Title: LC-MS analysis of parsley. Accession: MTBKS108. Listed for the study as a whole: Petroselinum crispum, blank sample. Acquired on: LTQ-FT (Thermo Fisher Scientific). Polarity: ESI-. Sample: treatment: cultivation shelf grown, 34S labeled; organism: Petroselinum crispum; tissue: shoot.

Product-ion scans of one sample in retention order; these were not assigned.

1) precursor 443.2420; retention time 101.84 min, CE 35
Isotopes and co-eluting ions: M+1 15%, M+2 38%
   Product m/z             RA
-----------------------------
      293.0806            268
      310.7285            143
      318.7388            137
      363.0449            172
      369.2907            158
      371.3935            693
      381.1589            166
      383.3709            263
      387.3925            953
      389.4283            230
      397.4557            547
      398.4152            504
      399.4738            731
      406.4264            157
      407.4688            875
      425.3440            999
      437.2803            574
      439.2629            358

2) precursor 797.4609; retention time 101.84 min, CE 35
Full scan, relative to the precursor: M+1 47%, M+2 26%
   Product m/z             RA
-----------------------------
      466.4849             33
      750.5644            999
      751.5556            361
      759.4825             53
      760.4209             60

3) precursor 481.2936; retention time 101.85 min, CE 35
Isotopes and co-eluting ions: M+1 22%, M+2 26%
   Product m/z             RA
-----------------------------
      168.9826            341
      218.9564            126
      281.0577            834
      283.3154            168
      331.1809            999
      332.0912            150
      381.0253            132
      419.2938            333
      423.5130            234
      434.6883            181
      435.4890            921
      436.4461            176
      437.4539            445
      449.3322            403
      450.2550            186
      462.5282            137
      463.3819            977
      479.3206            224

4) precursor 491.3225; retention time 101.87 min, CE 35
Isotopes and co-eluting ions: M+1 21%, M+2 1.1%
   Product m/z             RA
-----------------------------
      312.8358             62
      343.0732             76
      356.3275             67
      375.4414             69
      405.3928            101
      427.6603             85
      429.3580            171
      444.3337            107
      445.3409            486
      446.4373            250
      447.3231            560
      454.6502            453
      455.2843            999
      456.2642            261
      463.4407             92
      473.2504            594
      474.3410            105
      476.3916             86

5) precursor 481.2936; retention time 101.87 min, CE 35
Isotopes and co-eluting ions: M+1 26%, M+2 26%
   Product m/z             RA
-----------------------------
      168.9740            505
      218.9838            148
      281.0312            953
      299.2897            182
      331.0947            594
      351.3720            161
      419.3867            663
      423.7834            224
      434.5318            387
      435.4902            999
      437.5144            286
      445.5070            170
      449.1914            161
      462.4918            230
      463.4549            843
      464.3679            269
      477.9915            209
      479.2201            387

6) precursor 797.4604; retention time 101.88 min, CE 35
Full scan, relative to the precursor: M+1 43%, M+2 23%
   Product m/z             RA
-----------------------------
      277.2291             57
      466.3115             32
      750.5363            999
      751.6474            438
      759.2794            114
      760.3461            151
      761.4548             51

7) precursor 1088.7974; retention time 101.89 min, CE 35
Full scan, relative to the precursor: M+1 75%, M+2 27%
   Product m/z             RA
-----------------------------
      431.1731             74
      562.7159             71
      635.6047             57
      712.5411             91
      714.6797             67
      740.7858             52
      758.1843            141
      759.5765            108
      760.2051             70
      760.8102             79
      786.8127             45
      790.6505             60
      792.6302             70
      833.0422            108
      922.7657             70
     1043.8383            258
     1044.6375            999
     1072.0475             54

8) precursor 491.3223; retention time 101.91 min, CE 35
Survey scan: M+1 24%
   Product m/z             RA
-----------------------------
      357.2465            231
      405.4775            109
      407.4952            102
      411.9296            110
      416.4053             95
      420.7059             87
      428.3302             82
      431.1971            105
      444.7107            139
      445.6673            649
      446.7097            195
      455.4007            271
      463.3334            119
      472.3476            202
      473.3557            999
      474.2556            115
      475.4594            439
      476.3391            188

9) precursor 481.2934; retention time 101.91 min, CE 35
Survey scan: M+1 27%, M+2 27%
   Product m/z             RA
-----------------------------
      168.9179            235
      219.0025            106
      228.0645             44
      228.9971             45
      281.0469            536
      299.2875            134
      325.2744             67
      330.9669            390
      331.9369             48
      423.3779             45
      435.3148            999
      445.1972             78
      448.9682             49
      450.4622             50
      462.7117            100
      463.3589            776
      464.2910            127
      479.2180            108

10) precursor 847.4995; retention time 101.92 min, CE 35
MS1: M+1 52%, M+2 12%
   Product m/z             RA
-----------------------------
      683.6441             46
      701.6391            999

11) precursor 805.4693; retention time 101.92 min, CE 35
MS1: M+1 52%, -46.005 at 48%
   Product m/z             RA
-----------------------------
      712.2435             23
      758.4649            999
      759.4827            493
      776.3890             36

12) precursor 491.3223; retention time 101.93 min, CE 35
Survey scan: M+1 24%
   Product m/z             RA
-----------------------------
      239.1385            134
      254.0308             70
      279.0801             62
      357.1681             75
      358.1063            104
      373.9892             66
      431.4066             70
      432.2564            123
      445.5268            373
      447.3096             82
      448.2682            115
      449.5435            180
      454.1022            200
      456.3128            302
      473.3825            433
      474.3479            440
      475.5206            999
      477.4885            153

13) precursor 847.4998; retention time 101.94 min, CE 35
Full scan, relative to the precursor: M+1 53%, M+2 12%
   Product m/z             RA
-----------------------------
      683.5261             62
      701.5319            999

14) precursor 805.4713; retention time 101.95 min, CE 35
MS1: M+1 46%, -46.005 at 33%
   Product m/z             RA
-----------------------------
      474.2755             34
      712.7479             20
      758.4890            999
      759.4532            456
      776.4031             40

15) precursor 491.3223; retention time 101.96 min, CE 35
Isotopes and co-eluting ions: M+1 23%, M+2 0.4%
   Product m/z             RA
-----------------------------
      369.8264            104
      374.1558            152
      406.1125            172
      407.1652            101
      429.4521            170
      430.4908            125
      445.5056            629
      446.4351            335
      447.4962            167
      448.5261            200
      449.5215            211
      454.3549            183
      456.2206            481
      457.7058            113
      473.4420            261
      474.5429            396
      475.5479            999
      477.5333            208

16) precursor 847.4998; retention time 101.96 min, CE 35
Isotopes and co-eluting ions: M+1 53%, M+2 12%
   Product m/z             RA
-----------------------------
      683.5718             65
      684.6012             21
      701.5815            999
      702.6506            376

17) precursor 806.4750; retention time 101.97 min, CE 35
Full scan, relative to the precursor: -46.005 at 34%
   Product m/z             RA
-----------------------------
      475.5411             28
      745.8046             31
      758.8018            146
      759.5034            967
      760.5810            999
      761.5871             25
      777.3945             24
      778.0411             32
      787.9272             90
      788.6638             34

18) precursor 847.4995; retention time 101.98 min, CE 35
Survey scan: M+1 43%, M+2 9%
   Product m/z             RA
-----------------------------
      683.6979             59
      701.5934            999

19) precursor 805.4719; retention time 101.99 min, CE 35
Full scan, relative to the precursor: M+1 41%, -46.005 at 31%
   Product m/z             RA
-----------------------------
      474.3372             29
      712.5623             25
      730.6769             22
      758.4861            999
      759.5606            302
      775.9107             26

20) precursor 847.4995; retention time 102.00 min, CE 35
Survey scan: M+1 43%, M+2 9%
   Product m/z             RA
-----------------------------
      555.5861             20
      683.5640             67
      684.5773             30
      701.5637            999
      702.6188            360

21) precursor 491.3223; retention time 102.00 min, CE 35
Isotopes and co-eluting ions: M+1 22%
   Product m/z             RA
-----------------------------
      183.1308             82
      208.8564             66
      321.2209             67
      327.1545             67
      357.2625             91
      375.2962             68
      429.3979            107
      445.4069            999
      446.3868             97
      447.4383            291
      454.2076             76
      456.2505            186
      457.3044             73
      465.1430             88
      473.4081            616
      474.8361            467
      475.5274            611
      477.4143            117

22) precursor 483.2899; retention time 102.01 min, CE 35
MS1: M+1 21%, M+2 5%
   Product m/z             RA
-----------------------------
      211.0650             99
      339.2751             99
      356.2072            105
      399.0408             83
      420.7896             94
      423.4165            111
      435.1600            170
      438.4410            105
      439.2798            391
      442.3387            136
      447.0090             81
      449.3430             84
      450.7542            124
      451.4341             98
      463.4313             66
      464.4552            356
      465.3795            999
      466.3726            157

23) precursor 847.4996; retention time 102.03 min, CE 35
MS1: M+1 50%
   Product m/z             RA
-----------------------------
      683.5876             73
      684.6433             27
      701.5629            999
      702.6268            426

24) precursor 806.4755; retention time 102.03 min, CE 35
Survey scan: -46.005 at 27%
   Product m/z             RA
-----------------------------
      544.0628             23
      745.8821             30
      759.4560            724
      760.4400            999
      761.5355             21
      778.1865             35
      787.8823             30
      788.5706             23

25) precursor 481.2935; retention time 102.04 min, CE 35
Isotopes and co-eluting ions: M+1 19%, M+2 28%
   Product m/z             RA
-----------------------------
      247.2753            122
      297.6862            149
      326.0744            117
      335.0179            161
      390.3924            125
      395.3886            104
      402.7057            116
      409.1220            159
      420.3541            136
      421.4162            305
      425.2251             99
      437.4622            347
      438.5393            378
      439.4279            999
      447.2629            504
      451.1836            155
      464.3221            248
      465.4333            964

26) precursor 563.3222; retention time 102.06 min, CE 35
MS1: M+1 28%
   Product m/z             RA
-----------------------------
      163.0353            103
      255.2700            999
      269.0543            530
      431.1515            115
      545.3432             26

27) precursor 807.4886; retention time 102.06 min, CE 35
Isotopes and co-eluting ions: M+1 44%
   Product m/z             RA
-----------------------------
      277.3248             20
      759.1076             34
      760.4564            999
      761.5263            259
      778.0979             27
      788.7863             42
      789.8218             47

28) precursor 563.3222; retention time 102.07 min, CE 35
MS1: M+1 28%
   Product m/z             RA
-----------------------------
      162.9614            118
      163.9630             32
      255.2466            999
      256.2525            394
      269.1501            174
      270.0867            222
      432.1080             71
      545.5816             32

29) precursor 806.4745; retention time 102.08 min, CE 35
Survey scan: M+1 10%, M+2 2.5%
   Product m/z             RA
-----------------------------
      474.7662             36
      759.4438            769
      760.5202            999
      777.3115             30
      788.3262             57

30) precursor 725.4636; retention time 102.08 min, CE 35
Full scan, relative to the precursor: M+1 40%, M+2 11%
   Product m/z             RA
-----------------------------
      285.2560            224
      297.2655             99
      388.3568             79
      413.3957             70
      431.4598            125
      436.3740             84
      579.6317            999
      651.2416             79
      661.1861             71
      678.9616             81
      681.3708            163
      682.2463             99
      689.3900             70
      693.5668            161
      706.4306             70
      707.3418            280
      707.9536            103
      709.8009            114

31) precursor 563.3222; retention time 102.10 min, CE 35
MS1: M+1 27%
   Product m/z             RA
-----------------------------
      163.0626            300
      269.0624            999
      270.1095             57
      371.3077             22
      431.2694            209
      443.2206             39
      501.3364             27
      519.3657             32

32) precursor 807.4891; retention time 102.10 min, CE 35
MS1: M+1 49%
   Product m/z             RA
-----------------------------
      277.3214             48
      483.1504             24
      714.5843             21
      745.5236             24
      759.7720            117
      760.4538            999
      761.4288            505
      763.1592             30
      778.1744             36
      789.5786             53

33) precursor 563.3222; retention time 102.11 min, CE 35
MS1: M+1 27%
   Product m/z             RA
-----------------------------
      162.9626            128
      163.9914             22
      255.2457            999
      256.2658            347
      269.1451            231
      270.1645            208
      321.0273             23
      432.1775             51
      545.4700             31
      546.5794             21

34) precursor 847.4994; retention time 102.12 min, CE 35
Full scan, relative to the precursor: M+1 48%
   Product m/z             RA
-----------------------------
      684.6499             85
      685.6030             20
      701.7951            305
      702.6312            999
      703.6675            278

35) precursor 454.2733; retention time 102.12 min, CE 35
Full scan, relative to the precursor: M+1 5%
   Product m/z             RA
-----------------------------
      391.3995             22
      408.3875            999
      435.4064             50
      436.2754             52

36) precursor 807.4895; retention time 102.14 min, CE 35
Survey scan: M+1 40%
   Product m/z             RA
-----------------------------
      483.1716             25
      759.5685             86
      760.4942            999
      761.3571            396
      778.1477             40
      788.6675             33
      789.5782             32

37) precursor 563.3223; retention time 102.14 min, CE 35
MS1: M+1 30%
   Product m/z             RA
-----------------------------
      163.0483            170
      164.1165             73
      255.2588            999
      269.1064            599
      270.1161            575
      271.2925             25
      312.0719             47
      414.1298             36
      431.2816             75
      432.2477            169
      478.5637             29
      502.5933             26
      507.2811             23
      519.5029             25
      520.3015             39
      536.0297             34
      545.4598             64
      546.6592             28

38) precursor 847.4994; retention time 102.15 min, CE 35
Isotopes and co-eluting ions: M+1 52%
   Product m/z             RA
-----------------------------
      683.5555             28
      684.5939             69
      701.6837            311
      702.5807            999
      703.6144            311

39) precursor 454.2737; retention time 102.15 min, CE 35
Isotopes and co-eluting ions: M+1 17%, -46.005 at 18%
   Product m/z             RA
-----------------------------
      407.4621            356
      408.3692            999
      436.3399             52

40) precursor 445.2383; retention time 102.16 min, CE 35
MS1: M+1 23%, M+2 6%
   Product m/z             RA
-----------------------------
      146.1406            294
      193.9914            303
      352.2667            160
      354.3660            146
      357.0577            369
      375.2469            158
      381.1610            999
      388.3617            462
      391.4677            226
      398.3069            138
      400.3902            268
      401.4425            854
      407.2556            372
      413.4017            320
      426.4312            167
      427.5101            441
      439.0926            200
      440.0549            173

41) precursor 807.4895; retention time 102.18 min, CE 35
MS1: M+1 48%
   Product m/z             RA
-----------------------------
      251.1302             21
      265.1938             22
      277.2313             79
      483.2123             45
      484.2070             35
      539.3179             26
      555.3825             51
      580.4932             28
      749.3961             24
      759.5893             21
      760.7159            342
      761.4977            999
      762.5252            579
      771.6321             28
      779.6609             38
      780.6667             24
      789.6596            160
      790.7309            122

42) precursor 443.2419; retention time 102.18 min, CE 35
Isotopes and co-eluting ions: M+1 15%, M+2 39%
   Product m/z             RA
-----------------------------
      211.1693             84
      229.0739            127
      277.2820            109
      353.4150            214
      355.4182             90
      362.0167             82
      367.2597             99
      381.3584            190
      383.4230             97
      387.3678            582
      389.1797            193
      397.2418            119
      398.2348            148
      399.3385            515
      407.4767            999
      425.3447            608
      437.1525            141
      439.4261             90

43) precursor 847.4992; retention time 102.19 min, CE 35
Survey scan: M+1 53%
   Product m/z             RA
-----------------------------
      684.6177             73
      701.6943            293
      702.5662            999
      703.5517            243

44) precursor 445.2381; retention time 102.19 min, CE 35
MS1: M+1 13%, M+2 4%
   Product m/z             RA
-----------------------------
      211.1745            267
      368.4090            380
      381.1019            999
      383.4095            798
      387.2285            316
      400.3635            723
      401.2795            835
      407.3302            599
      408.3918            780
      409.3243            383
      413.3489            270
      416.9969            642
      426.5156            561
      427.4076            886
      428.4652            291
      437.3058            697
      438.2182            400
      439.3873            481

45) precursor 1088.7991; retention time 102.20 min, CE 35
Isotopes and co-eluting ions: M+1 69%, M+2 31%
   Product m/z             RA
-----------------------------
      506.4911             55
      601.9582             31
      697.4836             22
      712.9598             44
      713.7699             31
      741.5069             29
      757.6575             25
      758.6058             99
      759.4776            173
      776.3242             23
      885.1207             34
     1004.0033             44
     1031.1519             24
     1043.5400            999
     1045.2666             29
     1056.2129             29
     1071.3723             84
     1072.3425             71

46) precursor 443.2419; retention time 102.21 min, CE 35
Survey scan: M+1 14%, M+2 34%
   Product m/z             RA
-----------------------------
      259.1943             69
      339.3740            101
      356.1642             69
      357.3265            142
      367.3139            153
      371.4101            139
      380.7499            135
      385.2629             94
      387.2680            839
      389.4338             88
      391.3177             86
      398.2928             70
      399.3180            999
      407.4098            944
      411.1447            102
      415.3597             87
      424.4316            248
      439.2055             77

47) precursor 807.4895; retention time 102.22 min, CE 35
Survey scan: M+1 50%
   Product m/z             RA
-----------------------------
      282.9942             27
      477.4865             27
      478.1218            134
      522.2408             29
      526.5501             35
      555.1414             39
      660.4874             46
      678.0226             47
      721.5563             55
      748.5114             38
      749.5900             34
      760.8806            114
      761.5771            497
      762.4883            999
      771.8620             58
      789.6874            206
      790.6759            133
      793.7924             29

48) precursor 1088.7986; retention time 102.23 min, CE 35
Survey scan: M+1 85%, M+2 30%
   Product m/z             RA
-----------------------------
      445.2597             22
      713.7865             33
      740.8638             63
      758.8916            112
      759.7401            156
      761.3822             33
      777.9690             22
      789.7229             75
      821.3053             33
      860.5319             24
      902.9822             47
      986.3287             33
     1000.2358             40
     1042.9922            116
     1043.6857            999
     1052.8689             27
     1071.5693             23
     1072.4686             29

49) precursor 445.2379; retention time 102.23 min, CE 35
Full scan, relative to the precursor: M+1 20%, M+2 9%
   Product m/z             RA
-----------------------------
      144.9995             89
      277.2699            250
      337.3191            151
      381.1306            999
      383.2437            245
      388.4758            170
      389.3456            185
      390.4383            258
      391.1623            110
      399.2723            191
      400.1948            246
      401.2221            219
      407.3932            340
      413.1482            103
      427.5227            188
      438.5031             79
      439.2847            143
      440.3313             88

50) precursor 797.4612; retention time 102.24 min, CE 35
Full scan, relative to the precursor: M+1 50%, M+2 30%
   Product m/z             RA
-----------------------------
      277.2941             21
      465.4049             32
      735.7086             44
      750.5788            999
      751.6218            713
      760.4265             30
      778.7274             37
      779.5220             33

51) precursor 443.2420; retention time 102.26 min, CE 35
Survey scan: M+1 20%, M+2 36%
   Product m/z             RA
-----------------------------
      293.0194            101
      297.3403             86
      310.9604             80
      332.3343             80
      339.1096             92
      353.3656            123
      381.3875            176
      387.4359            676
      389.3124            134
      397.7926            117
      399.4274            225
      400.3636            165
      407.3723            999
      413.3913             88
      415.0917            100
      415.7622             95
      425.4866            630
      428.2640            194

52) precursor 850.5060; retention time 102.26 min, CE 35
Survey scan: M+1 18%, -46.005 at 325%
   Product m/z             RA
-----------------------------
      684.5666             36
      685.6564             59
      701.7859            138
      702.7562            406
      703.6282            999
      704.6671            158
      803.1340             47
      804.3892             46
      831.6146             31

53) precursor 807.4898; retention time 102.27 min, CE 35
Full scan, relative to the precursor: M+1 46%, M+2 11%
   Product m/z             RA
-----------------------------
      442.3538             38
      478.2234             74
      494.1393             55
      555.3520             61
      566.5638             48
      620.6045             41
      705.7745             59
      718.0734             68
      747.5581             47
      760.6009            195
      761.4250            610
      762.5306            999
      764.8678             61
      770.1533             65
      779.5740             47
      780.4490             48
      789.7350            339
      790.7256            255

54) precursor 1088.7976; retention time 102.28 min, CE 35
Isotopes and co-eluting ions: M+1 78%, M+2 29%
   Product m/z             RA
-----------------------------
      530.6290             53
      601.3699             55
      627.2279             87
      714.8706             76
      733.3955             47
      755.4450             60
      758.4415            332
      759.7495             99
      776.1484             82
      836.6237             59
      861.7026             40
      903.5488             46
      964.8965             60
      981.6577             52
     1042.0504             52
     1042.6604            420
     1043.7648            999
     1071.2151             69

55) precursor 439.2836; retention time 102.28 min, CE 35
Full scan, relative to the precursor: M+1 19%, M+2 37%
   Product m/z             RA
-----------------------------
      211.1961             29
      255.2679             39
      256.3208             45
      285.3114             58
      309.2907             74
      310.0555             22
      337.1011             29
      351.2275             25
      356.4414             66
      365.2278             32
      367.3530             65
      375.3758             37
      401.3445             71
      403.3462            109
      409.9201             38
      411.4919             37
      420.7721            147
      421.4530            999

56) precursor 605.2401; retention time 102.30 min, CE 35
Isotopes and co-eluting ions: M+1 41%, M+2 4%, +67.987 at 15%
   Product m/z             RA
-----------------------------
      269.1169             72
      473.3104             28
      529.3385            999
      545.3128             34
      561.3126             36
      563.3440             48
      573.2089            317

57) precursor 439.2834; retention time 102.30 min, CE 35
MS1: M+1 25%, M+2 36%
   Product m/z             RA
-----------------------------
      163.1391             30
      233.0311             33
      256.2376             80
      281.2095             20
      307.2163             37
      325.2279             30
      367.3123             36
      383.3539             26
      395.4225            308
      396.2775             23
      403.1950             35
      409.3188             90
      411.3353             38
      412.4375             85
      421.4000            999
      423.4234             30
      424.2688             22
      435.2926             23

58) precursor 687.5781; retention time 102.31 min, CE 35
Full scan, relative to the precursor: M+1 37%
   Product m/z             RA
-----------------------------
      313.2282             56
      315.2242             48
      335.1201             32
      416.0330             28
      611.5686             34
      615.3214             67
      625.5044             22
      626.2729             28
      641.6603            999
      643.5576             42
      645.3602             55
      651.4314             44
      652.5191             25
      654.1021             23
      655.6312             42
      669.4218            164
      670.4527             40
      672.5016             41

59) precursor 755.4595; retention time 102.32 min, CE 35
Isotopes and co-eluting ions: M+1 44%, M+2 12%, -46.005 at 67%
   Product m/z             RA
-----------------------------
      519.4431             38
      568.5119             22
      587.4206             28
      617.8648             31
      650.2288             24
      701.7969            999
      709.1157             54
      711.5184             50
      713.5998             38
      725.6088             26
      737.5516            102
      738.5995             36
      740.7357             20

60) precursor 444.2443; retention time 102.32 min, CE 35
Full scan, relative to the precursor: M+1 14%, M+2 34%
   Product m/z             RA
-----------------------------
      387.3310            502
      388.3960            163
      398.7773            321
      399.4117            824
      400.3376            999
      401.3175            300
      407.2852            616
      408.4810            417
      415.0171            370
      416.2317            185
      417.4662            158
      425.4258            562
      426.4341            252
      428.9270            259
      430.4149            206
      437.3611            251
      438.3743            173
      439.2222            224

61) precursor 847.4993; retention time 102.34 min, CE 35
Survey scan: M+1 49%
   Product m/z             RA
-----------------------------
      683.5886             64
      701.5790            999

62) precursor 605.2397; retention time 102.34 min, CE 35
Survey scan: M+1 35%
   Product m/z             RA
-----------------------------
      529.3168            999
      573.1003            315

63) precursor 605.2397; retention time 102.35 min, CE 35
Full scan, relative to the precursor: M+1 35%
   Product m/z             RA
-----------------------------
      529.3533            824
      530.3199            999
      561.4043             52
      562.3201             31
      573.1541            322
      574.1472            287

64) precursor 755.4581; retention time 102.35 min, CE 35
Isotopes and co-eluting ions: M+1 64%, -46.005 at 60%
   Product m/z             RA
-----------------------------
      339.0598             33
      359.3207             28
      443.2270             33
      543.3481             28
      587.1409             66
      609.6728             31
      660.8582             51
      663.1940             34
      666.3257             48
      693.3710             35
      699.7982             62
      701.6740            999
      709.1909            105
      711.4774             41
      712.6890             56
      719.3691             34
      723.3085             56
      737.5771             49

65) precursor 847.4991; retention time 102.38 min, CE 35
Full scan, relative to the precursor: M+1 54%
   Product m/z             RA
-----------------------------
      683.6454             67
      701.5408            999

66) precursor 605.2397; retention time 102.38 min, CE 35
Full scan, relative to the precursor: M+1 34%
   Product m/z             RA
-----------------------------
      529.3494            999
      561.3902             30
      573.1868            286

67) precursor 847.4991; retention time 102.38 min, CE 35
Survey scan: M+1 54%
   Product m/z             RA
-----------------------------
      683.5525             75
      684.5596             36
      701.6003            999
      702.6729            347

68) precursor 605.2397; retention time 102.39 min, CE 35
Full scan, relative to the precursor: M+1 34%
   Product m/z             RA
-----------------------------
      529.3747            999
      530.3707            490
      561.3339             36
      562.3992             20
      573.1429            351
      574.1353            160

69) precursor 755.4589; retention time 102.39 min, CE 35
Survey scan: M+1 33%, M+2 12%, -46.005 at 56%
   Product m/z             RA
-----------------------------
      331.1854             29
      409.3325             27
      501.3698             34
      505.4304             38
      508.6801             28
      545.6658             27
      585.5275             35
      587.3094             72
      609.2751             57
      661.7397             29
      663.6032             75
      669.6927             49
      681.7702             38
      687.4431             32
      701.7302            999
      709.2882            268
      711.6542             29
      737.5988             60

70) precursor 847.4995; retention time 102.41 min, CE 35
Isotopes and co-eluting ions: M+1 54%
   Product m/z             RA
-----------------------------
      555.6407             23
      683.5687             87
      701.5613            999

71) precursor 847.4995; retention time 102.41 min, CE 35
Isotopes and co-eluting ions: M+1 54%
   Product m/z             RA
-----------------------------
      683.5827             86
      684.5818             33
      701.5765            999
      702.5236            353

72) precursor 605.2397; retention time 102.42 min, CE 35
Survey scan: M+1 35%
   Product m/z             RA
-----------------------------
      529.3307            999
      530.3167            734
      561.3194             36
      562.3267             20
      573.1432            346
      574.1974            194

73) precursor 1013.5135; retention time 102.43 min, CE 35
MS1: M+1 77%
   Product m/z             RA
-----------------------------
      431.1072            253
      673.6763            541
      682.6020            999
      683.2860            280
      683.9294            371
      731.5660            213
      759.4091            385
      866.7266            333
      868.0358            217
      895.6409            234
      925.5898            203
      935.0211            264
      968.5527            595
      969.7175            216
      976.8308            407
      994.4572            658
      995.4331            671
      998.0310            511

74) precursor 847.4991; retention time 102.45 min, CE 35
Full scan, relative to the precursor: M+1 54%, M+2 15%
   Product m/z             RA
-----------------------------
      683.5532             67
      684.5469             23
      701.5779            999
      702.5588            342
